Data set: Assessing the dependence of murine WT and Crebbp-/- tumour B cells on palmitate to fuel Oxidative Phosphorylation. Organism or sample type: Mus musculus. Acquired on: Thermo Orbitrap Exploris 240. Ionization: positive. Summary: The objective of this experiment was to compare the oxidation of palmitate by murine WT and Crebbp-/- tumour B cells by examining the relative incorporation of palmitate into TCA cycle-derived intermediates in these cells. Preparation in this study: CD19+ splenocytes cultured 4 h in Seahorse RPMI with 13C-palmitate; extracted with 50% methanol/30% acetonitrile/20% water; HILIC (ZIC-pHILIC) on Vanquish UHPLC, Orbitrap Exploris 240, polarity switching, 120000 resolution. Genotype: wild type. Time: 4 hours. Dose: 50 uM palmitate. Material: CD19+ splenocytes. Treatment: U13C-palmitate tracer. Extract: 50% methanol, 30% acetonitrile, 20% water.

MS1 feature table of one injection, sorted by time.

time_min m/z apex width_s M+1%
9.48 396.861 7.0e4 32 -
9.48 436.867 5.0e4 25 -
9.50 358.876 3.2e5 30 -
9.50 648.798 7.6e4 32 -
9.50 641.950 5.6e4 44 -
9.51 649.930 1.0e5 23 -
9.51 436.879 6.3e4 29 -
9.51 498.809 6.2e4 31 -
9.56 194.085 6.3e5 8 -
9.56 550.821 8.8e4 32 -
9.58 584.089 4.2e5 8 28
9.58 665.040 7.1e4 7 30
9.59 589.045 1.2e5 7 30
9.59 357.934 6.3e4 34 -
9.59 350.896 4.9e4 32 -
9.61 405.010 2.2e5 17 18
9.62 95.061 7.6e5 11 -
9.62 569.964 5.6e4 24 -
9.64 240.925 1.4e5 45 -
9.64 332.885 1.4e5 60 -
9.64 570.795 1.2e5 32 -
9.65 373.912 1.6e5 62 -
9.67 472.818 5.9e4 39 -
9.69 380.858 1.5e5 51 -
9.69 332.054 1.3e5 123 -
9.69 338.902 8.4e4 24 -
9.69 418.843 5.3e4 30 -
9.70 502.987 4.8e4 12 -
9.72 422.036 3.5e5 12 20
9.72 478.835 1.1e5 34 -
9.72 639.125 5.3e4 47 -
9.72 212.138 5.1e4 17 -
9.73 234.077 8.9e5 23 -
9.73 364.065 2.3e5 9 12
9.73 452.844 1.6e5 47 -
9.73 426.991 1.1e5 11 -
9.73 427.095 5.0e4 9 -
9.75 194.085 8.0e5 12 -
9.75 277.199 8.0e4 384 -
9.75 618.575 5.5e4 15 -
